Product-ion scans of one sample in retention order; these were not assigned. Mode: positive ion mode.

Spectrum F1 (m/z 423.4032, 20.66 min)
# very strong (60-100%)
353.3233
# medium (5-25%)
354.3264	423.4015	355.3251	95.0855	101.0418
# weak (0-5%)
283.2440	69.0698	115.0575	67.0544

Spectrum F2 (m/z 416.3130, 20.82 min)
# very strong (60-100%)
416.3134
# medium (5-25%)
138.0913
# weak (0-5%)
414.3266	110.0962

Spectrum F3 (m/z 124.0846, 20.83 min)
# very strong (60-100%)
124.0868
# strong (25-60%)
122.0964
# medium (5-25%)
83.0601
# weak (0-5%)
82.0645

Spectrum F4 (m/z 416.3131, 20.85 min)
# very strong (60-100%)
416.3134
# medium (5-25%)
138.0916
# weak (0-5%)
110.0969	414.3279

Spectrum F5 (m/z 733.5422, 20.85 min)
# very strong (60-100%)
733.5424
# weak (0-5%)
226.9503	393.2957

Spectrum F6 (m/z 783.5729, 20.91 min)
# very strong (60-100%)
393.2976
# strong (25-60%)
413.2663
# medium (5-25%)
394.3013	414.2699
# weak (0-5%)
393.3337	395.3042	415.2729	301.1424

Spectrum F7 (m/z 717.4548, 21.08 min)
# very strong (60-100%)
717.4537
# medium (5-25%)
489.2449
# weak (0-5%)
469.2764	91.0540

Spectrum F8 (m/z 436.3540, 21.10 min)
# very strong (60-100%)
436.3537
# medium (5-25%)
435.3800

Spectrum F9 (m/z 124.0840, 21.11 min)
# very strong (60-100%)
124.0868
# strong (25-60%)
122.0964
# medium (5-25%)
83.0603
# weak (0-5%)
82.0649	79.0541

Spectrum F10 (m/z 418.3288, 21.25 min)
# very strong (60-100%)
418.3285
# medium (5-25%)
140.1069

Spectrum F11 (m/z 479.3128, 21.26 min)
# very strong (60-100%)
432.2988
# strong (25-60%)
391.2234	433.3021
# medium (5-25%)
392.2287	381.2029	417.2753
# weak (0-5%)
434.3044	437.2657	418.2796	382.2063

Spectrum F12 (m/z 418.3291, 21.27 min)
# very strong (60-100%)
418.3281
# medium (5-25%)
140.1070
# weak (0-5%)
141.1100

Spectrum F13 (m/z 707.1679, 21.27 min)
# very strong (60-100%)
707.1680

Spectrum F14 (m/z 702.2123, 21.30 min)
# very strong (60-100%)
355.0692
# strong (25-60%)
73.0467	207.0321	223.0634	371.1006	281.0507	266.9987	225.0426	429.0881	356.0699	341.0171
# medium (5-25%)
265.0195	357.0680	299.0615	297.0816	430.0883	248.9876	372.1011	359.0286	250.9674	282.0513	342.0176

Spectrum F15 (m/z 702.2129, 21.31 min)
# very strong (60-100%)
355.0701	73.0466
# strong (25-60%)
207.0324	223.0638	281.0513	371.1011	266.9991	356.0706	225.0431	341.0177	429.0886
# medium (5-25%)
265.0200	357.0677	299.0622	297.0822	285.0100	372.1023	430.0887	250.9674	149.0449	248.9887	359.0284

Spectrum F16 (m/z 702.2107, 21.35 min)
# very strong (60-100%)
355.0693	73.0466
# strong (25-60%)
223.0637	207.0327	281.0511	371.1006	266.9993	225.0429	356.0706	341.0179	429.0885
# medium (5-25%)
299.0616	357.0680	226.9516	265.0198	297.0825	359.0293	250.9675	430.0898	285.0092	372.1023	147.0654

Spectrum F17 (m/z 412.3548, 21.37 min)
# very strong (60-100%)
412.3545
# medium (5-25%)
109.1011

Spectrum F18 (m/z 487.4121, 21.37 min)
# very strong (60-100%)
487.4114
# medium (5-25%)
485.3589	485.3937

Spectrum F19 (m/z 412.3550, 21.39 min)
# very strong (60-100%)
412.3546
# weak (0-5%)
411.3246

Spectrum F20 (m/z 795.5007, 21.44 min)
# very strong (60-100%)
795.4990
# medium (5-25%)
793.4817
# weak (0-5%)
491.2596

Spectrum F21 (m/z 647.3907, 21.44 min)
# very strong (60-100%)
647.3901

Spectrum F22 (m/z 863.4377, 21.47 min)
# very strong (60-100%)
863.4373
# medium (5-25%)
181.0262	795.5002	796.5039
# weak (0-5%)
847.4086	83.0489	147.1172	479.2315	848.4095	797.5106	549.2719

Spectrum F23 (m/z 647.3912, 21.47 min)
# very strong (60-100%)
647.3903
# weak (0-5%)
164.9203	341.2063	645.3289	232.9080

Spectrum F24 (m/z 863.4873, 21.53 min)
# very strong (60-100%)
795.4999
# strong (25-60%)
796.5026
# medium (5-25%)
797.5079	181.0254
# weak (0-5%)
817.4861	85.0279

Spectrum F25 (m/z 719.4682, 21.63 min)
# very strong (60-100%)
719.4686
# weak (0-5%)
491.2616	469.2761

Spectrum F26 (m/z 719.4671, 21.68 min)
# very strong (60-100%)
719.4688
# medium (5-25%)
491.2603
# weak (0-5%)
469.2744

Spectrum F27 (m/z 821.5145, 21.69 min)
# very strong (60-100%)
821.5164
# medium (5-25%)
519.2914
# weak (0-5%)
389.2068

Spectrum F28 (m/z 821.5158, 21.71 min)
# very strong (60-100%)
821.5148
# weak (0-5%)
519.2915	93.0704

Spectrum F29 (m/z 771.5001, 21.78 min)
# very strong (60-100%)
771.4997
# medium (5-25%)
226.9521	90.9764	362.9270
# weak (0-5%)
493.2755	769.1305

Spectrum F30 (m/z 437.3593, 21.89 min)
# very strong (60-100%)
437.3596
# strong (25-60%)
181.1200

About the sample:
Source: Pseudo-nitzschia multistriata
Mass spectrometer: Bruker Daltonics maXis series
Study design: The marine diatom Pseudo-nitzschia multistriata was studied during sexual reproduction. Vegetative monocultures of two opposite mating types were compared with mixed cultures (cross) at three harvest times. Cell extracts were profiled by untargeted LC-MS/MS.
Medium: artificial sea water
Material: cell pellet endo-metabolites
Dataset: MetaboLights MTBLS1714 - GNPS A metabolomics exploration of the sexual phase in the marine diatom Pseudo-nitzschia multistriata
